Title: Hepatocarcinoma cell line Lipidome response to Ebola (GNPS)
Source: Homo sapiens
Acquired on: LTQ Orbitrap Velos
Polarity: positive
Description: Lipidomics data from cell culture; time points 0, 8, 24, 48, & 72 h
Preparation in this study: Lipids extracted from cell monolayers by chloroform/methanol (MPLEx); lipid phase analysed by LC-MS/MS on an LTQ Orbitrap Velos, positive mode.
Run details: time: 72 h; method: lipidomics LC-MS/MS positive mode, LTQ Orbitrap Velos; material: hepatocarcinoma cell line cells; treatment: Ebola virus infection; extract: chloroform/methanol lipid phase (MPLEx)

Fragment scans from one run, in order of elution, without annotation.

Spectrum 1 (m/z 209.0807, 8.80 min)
mz,intensity
149.0478,84
151.1239,8
163.1148,5
167.0312,49
181.2083,5
191.0535,100

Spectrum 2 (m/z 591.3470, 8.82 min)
mz,intensity
461.4348,16
503.5492,7
529.5098,13
531.2578,18
533.4681,10
545.5229,7
555.3392,11
572.6357,17
573.4924,100
574.4812,35

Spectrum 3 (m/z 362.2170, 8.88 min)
mz,intensity
119.0856,100
120.0889,56
240.2688,14
241.2722,26

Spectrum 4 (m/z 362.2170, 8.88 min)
mz,intensity
99.1292,14
113.1494,11
119.0610,67
120.0356,43
240.2720,49
241.2769,100
242.2465,27
243.2647,26
344.3483,14
345.1788,44

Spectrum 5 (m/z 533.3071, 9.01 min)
mz,intensity
403.2142,20
445.4845,22
473.2518,36
475.4616,13
487.3730,14
497.3060,16
514.5538,17
515.4279,100
516.2801,21
524.8508,17

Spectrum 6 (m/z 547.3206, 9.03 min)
mz,intensity
417.4243,16
487.3835,64
488.3569,18
489.4409,10
503.5037,10
511.5409,11
512.4806,10
528.5013,20
529.4742,100
530.4171,37

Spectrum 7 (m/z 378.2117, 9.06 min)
mz,intensity
97.0851,34
99.0989,56
101.0743,29
111.0724,27
113.0802,36
115.0151,42
141.0922,36
359.2686,35
360.3134,100
361.1819,73

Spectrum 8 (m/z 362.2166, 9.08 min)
mz,intensity
99.0861,22
101.0548,10
109.1415,10
113.1092,17
115.1501,15
119.0686,16
157.1441,12
327.2650,16
344.2694,30
345.1845,100

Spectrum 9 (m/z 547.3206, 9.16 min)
mz,intensity
417.2739,17
459.4447,12
487.3035,62
488.4167,25
489.4996,11
511.4988,13
528.7646,26
529.4924,100
530.4237,45
538.1531,11

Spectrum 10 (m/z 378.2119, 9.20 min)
mz,intensity
99.1274,79
101.1150,24
111.1036,28
123.0460,41
141.0881,25
248.2071,38
342.2414,16
359.3223,37
360.3129,100
361.2433,61

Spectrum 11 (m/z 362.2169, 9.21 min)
mz,intensity
97.1335,22
99.0865,18
113.0925,19
115.1189,10
123.1609,12
137.0802,10
157.0717,16
343.3041,12
344.3493,41
345.2715,100

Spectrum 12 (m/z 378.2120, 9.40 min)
mz,intensity
95.1313,28
97.1083,45
99.0950,87
101.1222,30
115.0615,77
141.1454,40
157.0196,53
248.2103,51
359.4414,51
361.2302,100

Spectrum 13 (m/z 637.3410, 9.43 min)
mz,intensity
165.0313,15
241.0628,8
297.1255,12
353.1881,99
525.2204,25
581.2822,100
637.3422,98

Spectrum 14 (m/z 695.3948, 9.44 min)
mz,intensity
353.1873,16
581.2792,35
637.3417,100
695.3940,10

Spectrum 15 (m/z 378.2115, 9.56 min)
mz,intensity
97.1340,39
99.1105,63
113.0884,40
115.1296,57
123.0945,42
157.1037,41
248.1833,49
343.2944,30
360.3246,100
361.2097,99

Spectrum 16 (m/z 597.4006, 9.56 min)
mz,intensity
123.0417,25
137.0575,7
181.0844,9
195.0995,12
209.0786,8
219.1744,100
223.0949,7
237.1100,11
267.1193,8
295.1530,9

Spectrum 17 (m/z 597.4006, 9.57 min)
mz,intensity
219.1647,100
467.2689,8
509.3588,5
521.4772,6
523.3303,5
524.3466,5
537.3538,8
539.4816,9
579.5084,16
580.5121,15

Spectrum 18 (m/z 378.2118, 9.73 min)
mz,intensity
99.0934,49
111.0716,38
113.1348,37
115.1315,57
141.1409,38
157.0814,42
159.1566,25
248.1404,81
360.3050,97
361.2643,100

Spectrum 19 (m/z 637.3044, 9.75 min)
mz,intensity
337.0593,31
363.2330,8
393.1550,99
413.1585,13
449.1927,9
469.1641,26
525.2463,34
581.3220,100

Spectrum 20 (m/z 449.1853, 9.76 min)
mz,intensity
146.9846,9
243.0159,100
361.1212,4
393.1444,5
417.1591,30
431.3441,14

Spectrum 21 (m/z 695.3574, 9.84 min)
mz,intensity
451.2995,26
465.2842,31
565.3883,69
607.4557,32
619.4666,29
621.3657,32
635.4659,54
637.5254,28
676.5813,30
677.4927,100

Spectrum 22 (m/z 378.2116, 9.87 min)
mz,intensity
99.1174,52
101.0535,21
113.1082,32
115.1336,43
123.1125,40
157.1408,41
248.2407,31
318.2110,30
360.2752,100
361.2506,70

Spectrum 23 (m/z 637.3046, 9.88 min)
mz,intensity
337.0371,6
393.0822,16
469.1924,4
525.1696,10
581.2808,100

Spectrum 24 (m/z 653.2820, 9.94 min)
mz,intensity
181.0261,5
329.0973,16
369.1827,23
409.0635,16
447.1699,7
485.0945,4
541.1573,55
597.2196,100
653.2804,40

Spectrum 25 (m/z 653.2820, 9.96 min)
mz,intensity
369.2214,52
447.2184,15
541.2473,11
597.3348,100

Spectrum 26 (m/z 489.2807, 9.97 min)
mz,intensity
359.2900,13
401.3293,11
429.3855,17
431.4315,16
453.6978,13
454.3943,10
470.3874,20
471.4229,100
472.3508,45
480.9484,35

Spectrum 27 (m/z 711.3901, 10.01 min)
mz,intensity
369.1811,21
447.1649,5
652.7653,11
653.4146,100

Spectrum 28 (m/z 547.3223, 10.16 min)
mz,intensity
311.2935,9
417.2151,23
459.4095,14
487.3110,17
489.2862,17
503.4543,8
511.4271,13
528.4393,19
529.4470,100
530.4228,46

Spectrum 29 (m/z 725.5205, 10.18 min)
mz,intensity
177.1132,14
265.1473,16
356.0027,22
385.3598,24
590.9832,50
591.5932,18
707.8241,26
708.7467,16
717.1161,100
717.7559,24

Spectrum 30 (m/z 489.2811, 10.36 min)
mz,intensity
401.2192,18
429.2708,20
433.0280,19
445.3665,45
446.3871,16
453.2614,22
470.4763,19
471.4128,100
472.4402,29
480.9341,32

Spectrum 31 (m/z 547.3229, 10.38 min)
mz,intensity
417.2797,22
459.4818,10
487.2404,18
489.3807,9
501.5701,9
511.4219,11
512.4242,9
528.6754,17
529.4253,100
530.3686,53

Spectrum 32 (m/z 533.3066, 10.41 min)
mz,intensity
403.3477,22
445.4806,17
473.4741,30
475.1933,15
497.4260,15
498.3915,11
514.5763,15
515.4416,100
516.3284,33
524.8698,37

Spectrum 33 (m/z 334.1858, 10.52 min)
mz,intensity
101.0507,26
109.0711,18
115.1066,20
149.1411,18
167.0751,17
169.1429,32
299.1340,23
315.3333,20
316.2158,85
317.1633,100

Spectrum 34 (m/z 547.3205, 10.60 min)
mz,intensity
417.3423,13
459.3883,11
473.4126,9
487.3514,17
489.4441,15
511.5274,11
512.4192,8
528.4849,11
529.4447,100
530.4310,43

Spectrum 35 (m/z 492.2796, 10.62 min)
mz,intensity
110.9859,10
123.0001,18
362.1614,31
403.3463,14
431.4162,11
432.3008,21
457.2315,16
473.3972,37
474.3683,100
475.3636,45

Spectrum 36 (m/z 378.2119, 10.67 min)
mz,intensity
99.1038,78
113.0413,35
115.1190,40
123.1440,29
141.1485,44
157.0664,38
248.2076,61
359.4185,53
360.2710,100
361.2906,78

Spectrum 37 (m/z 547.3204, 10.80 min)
mz,intensity
311.3763,10
417.4129,15
459.3781,12
487.4997,16
488.9165,10
511.4064,10
512.4263,8
528.5026,17
529.4619,100
530.5063,40

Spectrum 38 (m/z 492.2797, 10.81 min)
mz,intensity
113.0790,16
157.0986,16
362.2716,29
432.4039,27
434.4178,13
456.4913,18
457.4155,20
473.4854,66
474.4264,100
475.2990,46

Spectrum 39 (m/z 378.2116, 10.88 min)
mz,intensity
99.1060,47
101.0943,28
111.0839,40
113.0279,40
115.1077,55
123.0981,31
157.1837,30
248.2290,51
360.3486,100
361.2639,80

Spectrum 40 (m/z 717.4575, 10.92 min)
mz,intensity
191.1675,13
410.2141,5
532.1822,10
588.3901,5
644.4653,34
700.4866,100

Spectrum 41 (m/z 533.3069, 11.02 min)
mz,intensity
403.2671,27
445.3909,26
471.4973,16
473.4126,31
475.4243,19
489.4655,12
498.3739,12
515.4633,100
516.3515,36
524.8561,16

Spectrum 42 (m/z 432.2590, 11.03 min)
mz,intensity
311.3084,22
312.3362,47
313.3263,88
314.2697,14
373.3020,17
375.2834,9
387.2015,13
397.4526,11
415.2301,100
416.2247,44

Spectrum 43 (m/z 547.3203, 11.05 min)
mz,intensity
237.2148,33
417.2619,24
459.3558,16
487.4013,28
489.4281,22
503.3337,11
511.5145,15
528.5048,15
529.4653,100
530.3758,38

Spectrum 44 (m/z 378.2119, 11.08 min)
mz,intensity
97.0835,47
101.0868,58
111.1252,41
115.1082,52
157.1671,63
248.0443,48
342.7031,47
359.4050,80
360.3602,100
361.3306,96

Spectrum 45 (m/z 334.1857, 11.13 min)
mz,intensity
97.1185,32
101.1126,26
113.0821,18
123.1436,15
149.1005,16
169.1256,16
171.2147,28
299.2255,28
316.3179,71
317.3229,100

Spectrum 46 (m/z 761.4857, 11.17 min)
mz,intensity
203.1356,7
219.1233,100
576.2725,5
631.4841,8
632.4932,6
687.4941,5
688.5108,9
701.4735,6
743.7382,13
744.6528,16

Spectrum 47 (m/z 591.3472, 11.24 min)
mz,intensity
461.2372,22
503.5013,9
529.5685,14
531.5312,25
533.4569,16
545.5974,10
547.3497,13
572.6633,14
573.5305,100
574.5657,49

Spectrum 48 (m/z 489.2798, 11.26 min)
mz,intensity
317.2176,14
359.3067,13
377.1753,18
431.4006,12
453.4003,21
454.4033,12
470.4320,15
471.3770,100
472.4073,41
480.8601,32

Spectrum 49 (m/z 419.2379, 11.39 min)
mz,intensity
99.0435,62
109.1016,77
113.0602,58
123.0424,57
123.0806,100
123.1174,53
151.1479,49
165.1272,54
276.8368,49
401.2944,72

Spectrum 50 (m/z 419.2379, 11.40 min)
mz,intensity
123.1439,9
319.2306,6
331.2867,7
359.2713,13
363.1660,27
373.3304,9
375.3073,9
383.3073,10
401.2643,100
402.2103,15

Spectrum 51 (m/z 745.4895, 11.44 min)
mz,intensity
123.0415,6
181.0835,4
184.0735,100
219.1745,36

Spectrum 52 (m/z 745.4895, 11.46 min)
mz,intensity
184.0365,6
203.1216,7
219.1809,100
615.4639,6
671.6169,5
672.5216,6
685.5628,4
726.8566,4
727.7219,19
728.5825,22

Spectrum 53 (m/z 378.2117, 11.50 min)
mz,intensity
97.0996,52
98.9587,72
115.1440,94
123.1075,43
157.0508,46
248.2751,57
343.2431,51
359.3718,52
360.3233,100
361.3169,68

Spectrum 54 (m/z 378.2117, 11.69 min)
mz,intensity
97.0906,46
99.0760,65
115.1555,52
123.1482,43
141.1307,38
157.1927,34
248.1792,42
318.2090,37
360.3110,100
361.2373,58

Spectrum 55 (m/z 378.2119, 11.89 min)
mz,intensity
97.1207,38
99.0410,42
113.0783,25
115.0582,49
123.1353,35
157.1293,27
248.2734,39
359.2699,33
360.3205,100
361.2212,47

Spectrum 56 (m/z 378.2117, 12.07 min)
mz,intensity
99.0918,58
113.0700,33
123.1509,28
131.0874,12
141.0271,29
142.1566,14
231.1122,14
317.8423,14
360.3636,100
361.2630,44

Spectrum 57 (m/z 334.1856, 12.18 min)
mz,intensity
97.0473,31
101.0778,34
109.0864,32
113.1513,24
123.0777,25
167.1707,19
169.1060,29
171.1650,33
316.2924,84
317.2169,100

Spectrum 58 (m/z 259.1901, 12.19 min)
mz,intensity
123.0803,43
147.1172,47
199.1117,42
199.1480,52
201.1284,100
201.1638,50
217.1222,76
217.1596,77
231.1730,43
241.1592,75

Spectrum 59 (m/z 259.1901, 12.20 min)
mz,intensity
111.0838,7
129.0011,46
147.0483,100
199.1130,5
201.2540,9
213.0054,5
217.1177,6
241.1534,51
242.1751,14

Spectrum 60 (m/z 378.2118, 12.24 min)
mz,intensity
97.0879,54
99.1148,44
111.1306,37
113.1369,55
115.0707,59
123.1633,34
157.1406,51
248.1620,38
360.4011,100
361.3123,62

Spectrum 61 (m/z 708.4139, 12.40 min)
mz,intensity
324.1425,5
352.2955,7
379.3115,4
407.3738,6
583.5853,5
591.1827,4
621.3674,100
622.4889,28
673.5052,5
690.6116,13

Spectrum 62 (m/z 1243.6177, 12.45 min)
mz,intensity
621.3297,80
622.3157,100
623.3430,73

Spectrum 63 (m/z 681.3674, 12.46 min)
mz,intensity
184.1114,6
262.3166,14
551.4896,7
583.4066,8
593.5850,6
621.3770,41
622.4717,100
625.4252,12
639.3723,21
663.5829,12

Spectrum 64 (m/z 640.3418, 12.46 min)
mz,intensity
387.4100,8
388.2121,9
433.1824,20
434.2501,27
502.4335,4
528.3779,4
583.5575,11
584.3340,44
622.4479,12
623.5374,100

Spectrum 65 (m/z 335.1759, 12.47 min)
mz,intensity
205.1251,8
213.1764,9
215.2593,6
223.1289,27
243.2312,46
271.2250,37
277.1924,10
279.1332,100
281.2320,9
317.2661,7

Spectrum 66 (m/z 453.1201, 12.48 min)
mz,intensity
159.0806,5
175.0158,4
223.0523,100
241.0628,23
279.1149,10
297.1256,5
397.0608,40
453.1235,53

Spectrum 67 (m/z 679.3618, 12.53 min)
mz,intensity
184.1067,100
389.3603,13
406.9712,18
435.2109,14
577.5364,11
590.5292,22
594.5510,11
607.4905,11
648.5242,16
661.6724,38

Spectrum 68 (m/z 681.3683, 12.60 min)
mz,intensity
123.0416,10
184.0734,50
185.0770,17
186.0786,8
250.2547,10
262.2532,100
263.2564,22
264.2718,5
280.2655,11
668.6227,6

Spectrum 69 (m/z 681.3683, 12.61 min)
mz,intensity
184.1096,25
262.2916,91
500.5692,100
501.6720,33
503.6558,23
518.7341,36
551.4889,31
621.4594,43
622.5031,40
663.6859,40

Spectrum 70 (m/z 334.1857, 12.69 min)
mz,intensity
99.1261,18
115.1248,30
149.1250,27
157.1469,22
169.1553,30
171.2142,19
274.2470,31
299.3179,26
316.3486,55
317.1999,100

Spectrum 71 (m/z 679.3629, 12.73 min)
mz,intensity
184.0881,95
405.3045,9
549.4755,19
565.2982,9
591.5580,10
605.4659,9
619.5444,14
621.4744,8
661.5621,100
662.6499,50

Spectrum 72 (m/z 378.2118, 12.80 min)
mz,intensity
111.0624,25
113.1550,51
115.1220,84
157.0932,53
248.2718,52
342.3370,27
343.1912,21
359.2857,55
360.3036,100
361.1809,78

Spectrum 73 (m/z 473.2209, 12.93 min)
mz,intensity
117.0100,11
147.0206,16
165.0311,12
229.0024,8
305.1307,10
361.0962,14
361.1925,97
417.1591,65
417.2555,37
473.2217,100

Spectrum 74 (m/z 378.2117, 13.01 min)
mz,intensity
97.1207,33
99.0981,55
109.1507,32
113.0856,61
115.1031,65
123.1511,42
157.1249,51
248.2234,45
360.3086,100
361.2572,77

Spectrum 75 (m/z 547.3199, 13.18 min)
mz,intensity
209.2469,24
237.1826,19
247.2723,12
265.3100,47
417.3299,14
473.3892,17
487.3403,13
528.4641,20
529.4258,100
530.4367,43

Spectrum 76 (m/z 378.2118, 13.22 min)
mz,intensity
95.0268,34
111.0629,38
115.1252,76
123.1514,49
141.1415,48
157.1355,41
343.1548,35
359.4448,33
360.3128,100
361.2962,79

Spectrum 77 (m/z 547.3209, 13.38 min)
mz,intensity
219.1853,15
237.2091,40
311.2939,100
339.3007,33
417.3919,10
487.4691,9
489.2992,9
528.6605,15
529.4619,71
530.4824,27

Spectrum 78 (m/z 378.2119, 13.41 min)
mz,intensity
97.0501,46
99.0613,64
113.1168,41
115.1029,41
123.1188,33
157.1102,30
248.2479,43
359.2921,29
360.3625,100
361.1686,57

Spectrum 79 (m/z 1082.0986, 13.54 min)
mz,intensity
573.1179,55
601.0568,64
619.1306,5
1063.2365,5
1064.0675,13
1065.1371,100

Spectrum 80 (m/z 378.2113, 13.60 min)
mz,intensity
97.1349,52
99.1020,49
111.1325,28
113.1371,36
115.1390,43
141.1695,32
157.0751,35
248.2574,33
360.3295,100
361.3103,62

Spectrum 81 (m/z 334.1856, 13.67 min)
mz,intensity
97.0646,100
99.0440,77
101.0591,71
109.0645,55
113.0592,58
119.0852,65
123.0809,63
169.0854,50
241.2714,81
316.1896,86

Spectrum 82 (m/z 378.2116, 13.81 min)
mz,intensity
99.1310,51
113.0378,38
115.1506,51
123.1220,29
141.0641,44
157.0872,31
248.2297,37
359.4007,26
360.2776,100
361.1737,37

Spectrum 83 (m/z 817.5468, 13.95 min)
mz,intensity
282.9914,33
571.5331,30
687.5811,100
688.4215,31
727.7072,35
757.7034,48
758.6519,70
798.8167,29
799.7289,80
800.7848,62

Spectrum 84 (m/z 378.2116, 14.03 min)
mz,intensity
101.1276,22
113.1156,41
115.1335,36
123.1318,28
141.1224,28
157.1305,25
248.1625,30
318.3183,24
360.3413,100
361.2235,46

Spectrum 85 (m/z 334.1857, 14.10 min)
mz,intensity
101.0588,21
109.1468,21
113.0752,29
115.1319,23
123.1420,17
149.1820,22
169.1372,18
299.2542,28
316.3881,73
317.3304,100

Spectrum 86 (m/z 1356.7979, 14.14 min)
mz,intensity
520.4532,14
844.7440,15
1048.5341,9
1049.9628,27
1065.8136,19
1153.1857,9
1284.5365,12
1302.2728,8
1311.6168,8
1338.9480,100

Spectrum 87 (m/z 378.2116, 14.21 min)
mz,intensity
97.0668,27
99.0830,46
115.1514,43
123.1659,41
141.0060,26
157.0017,27
343.2540,31
359.4099,40
360.3141,100
361.2161,42

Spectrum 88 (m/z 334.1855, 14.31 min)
mz,intensity
101.1363,37
113.1345,18
115.0954,19
123.1413,20
171.2034,26
215.1611,15
274.2003,16
299.2585,20
316.2213,96
317.1724,100

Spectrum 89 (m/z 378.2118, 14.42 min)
mz,intensity
97.0742,31
99.1212,40
113.1355,33
115.0494,48
123.1230,26
157.1530,29
248.2334,33
359.3912,29
360.3519,100
361.2552,60

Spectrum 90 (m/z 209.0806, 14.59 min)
mz,intensity
139.1848,4
149.0438,100
167.0294,50
191.0202,100

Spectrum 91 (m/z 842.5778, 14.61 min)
mz,intensity
463.4456,34
485.2512,100
487.1031,26
624.5621,28
657.7764,23
702.5735,26
712.3315,34
783.5788,30
824.6412,32
825.6342,42

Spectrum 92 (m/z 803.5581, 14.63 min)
mz,intensity
203.1775,10
219.1591,100
220.1545,83
221.1718,21
715.6261,13
716.6171,8
730.6045,10
784.8060,14
785.7492,33
786.6072,35

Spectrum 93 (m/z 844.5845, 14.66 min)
mz,intensity
264.3089,76
502.5184,91
520.6492,100
664.6183,25
714.6813,20
784.7941,26
785.7936,48
786.8377,20
825.7590,19
826.8025,26

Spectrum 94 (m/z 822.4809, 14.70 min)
mz,intensity
386.3046,9
482.3733,8
483.4047,8
604.4378,100
637.7316,6
735.6494,7
762.6863,19
763.7064,23
766.7029,7
804.8201,17

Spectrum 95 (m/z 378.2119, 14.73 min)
mz,intensity
111.1500,31
115.1087,38
123.0952,36
141.1395,29
156.9813,40
248.2320,39
318.1131,28
359.3463,31
360.3441,100
361.3051,77

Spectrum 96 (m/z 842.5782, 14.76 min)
mz,intensity
370.6945,64
378.3503,46
463.2299,31
485.3668,67
486.2900,44
662.7341,38
700.9633,37
784.7681,46
824.2817,68
825.7391,100

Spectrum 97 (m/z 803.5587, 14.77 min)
mz,intensity
184.0732,56
184.8680,5
190.7997,5
219.1744,100
220.1778,72
221.1804,15
561.0775,5
679.6913,5
716.4360,14
768.5093,5

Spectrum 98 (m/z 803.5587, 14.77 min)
mz,intensity
203.1649,8
204.1237,5
219.1368,100
220.1564,76
221.1487,17
715.5622,4
730.5518,8
784.8301,8
785.7495,17
786.5473,36

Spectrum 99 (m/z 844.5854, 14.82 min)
mz,intensity
222.0626,52
264.3321,97
502.4764,70
520.6223,79
562.1431,53
645.6917,49
724.7095,49
743.6379,53
825.9479,49
826.7097,100

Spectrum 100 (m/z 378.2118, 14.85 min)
mz,intensity
99.0724,31
101.0360,21
113.0886,15
115.0531,33
123.1276,29
141.0769,16
157.0298,20
248.2002,22
360.3514,100
361.1498,29

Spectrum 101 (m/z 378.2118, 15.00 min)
mz,intensity
97.1188,55
99.0806,56
101.0498,41
113.0397,42
123.1429,40
141.1164,43
157.1505,31
359.4242,45
360.3391,100
361.2678,70

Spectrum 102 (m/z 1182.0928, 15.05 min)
mz,intensity
573.4305,27
601.1599,16
673.2452,13
747.1050,15
889.0048,32
891.1124,49
1096.2832,14
1151.7582,24
1164.1082,24
1165.1525,100

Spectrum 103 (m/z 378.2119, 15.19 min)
mz,intensity
99.0601,96
101.1007,46
113.0457,61
115.0783,72
123.1427,64
141.1481,55
157.1331,60
248.2528,44
359.3148,87
361.2844,100

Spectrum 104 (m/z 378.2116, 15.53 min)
mz,intensity
99.1300,43
111.1059,23
113.1306,47
115.0673,35
123.1365,30
141.1673,24
157.0919,34
248.1901,31
360.3130,100
361.3131,34

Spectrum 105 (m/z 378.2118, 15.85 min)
mz,intensity
97.0490,58
99.1225,77
101.0446,43
113.0289,57
115.1412,54
123.0835,44
157.0914,52
248.2248,40
360.3283,93
361.2165,100

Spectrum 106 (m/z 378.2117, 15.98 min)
mz,intensity
99.0843,64
101.0972,49
111.1404,29
115.1453,39
141.1436,31
157.2005,29
248.2585,40
343.2836,28
360.3425,100
361.2917,63

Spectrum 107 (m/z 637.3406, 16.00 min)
mz,intensity
311.1362,5
337.1859,5
353.2134,6
367.2293,12
375.1083,41
385.2365,5
417.1921,4
431.2151,100
581.3027,20

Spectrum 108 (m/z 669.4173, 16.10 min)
mz,intensity
308.1871,43
309.1874,51
311.3787,23
361.4303,30
367.3039,22
539.4314,25
581.4471,24
611.4054,100
633.8618,27
651.4752,83

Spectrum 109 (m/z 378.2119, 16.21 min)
mz,intensity
99.1358,60
109.1485,19
123.1232,20
157.1113,42
224.1999,18
248.1715,47
343.2205,19
359.4440,38
360.3098,100
361.2852,48

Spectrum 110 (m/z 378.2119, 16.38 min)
mz,intensity
99.1190,33
113.0794,41
115.0521,36
123.0739,29
141.1626,23
157.0112,34
248.0652,36
359.4090,33
360.3503,100
361.1568,47

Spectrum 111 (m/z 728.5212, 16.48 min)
mz,intensity
184.0379,79
544.4815,15
545.4864,5
667.5183,10
668.5013,100
669.4574,37

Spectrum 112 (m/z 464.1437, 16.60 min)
mz,intensity
149.0452,28
167.0551,5
298.0522,5
341.0149,21
342.0168,16
343.0157,100
359.0273,9
360.0322,10
361.0264,90
431.0885,38

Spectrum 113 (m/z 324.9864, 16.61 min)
mz,intensity
123.1660,14
165.1529,12
237.2209,14
264.3082,12
265.2476,21
266.3244,11
279.2724,20
289.2928,25
306.2628,31
307.2772,100

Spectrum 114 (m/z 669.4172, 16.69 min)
mz,intensity
120.9660,14
499.2395,100
500.2430,36
549.4875,35
550.4898,18
555.3027,84
556.3051,39
571.4671,22
572.4670,8
611.3715,14

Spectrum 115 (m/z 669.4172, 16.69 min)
mz,intensity
311.2535,4
425.3101,5
539.3533,8
544.5889,5
549.5977,14
571.4886,97
609.4907,7
611.3790,100
651.3520,11
652.2906,8

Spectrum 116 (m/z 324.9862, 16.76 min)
mz,intensity
123.1163,17
167.1029,10
183.2345,15
237.2917,10
253.1810,9
265.1855,12
267.1577,15
293.2880,10
306.2010,27
307.1624,100

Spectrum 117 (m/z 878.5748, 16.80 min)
mz,intensity
577.6179,32
748.4843,24
791.6403,37
801.7731,26
806.4465,21
818.4458,65
819.6848,48
843.0651,26
860.7357,100
861.7124,27

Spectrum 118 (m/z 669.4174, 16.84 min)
mz,intensity
521.5357,7
537.4183,9
539.4783,8
544.5163,39
545.5672,34
549.6803,10
571.5426,100
611.4219,95
651.6365,14
652.5300,13
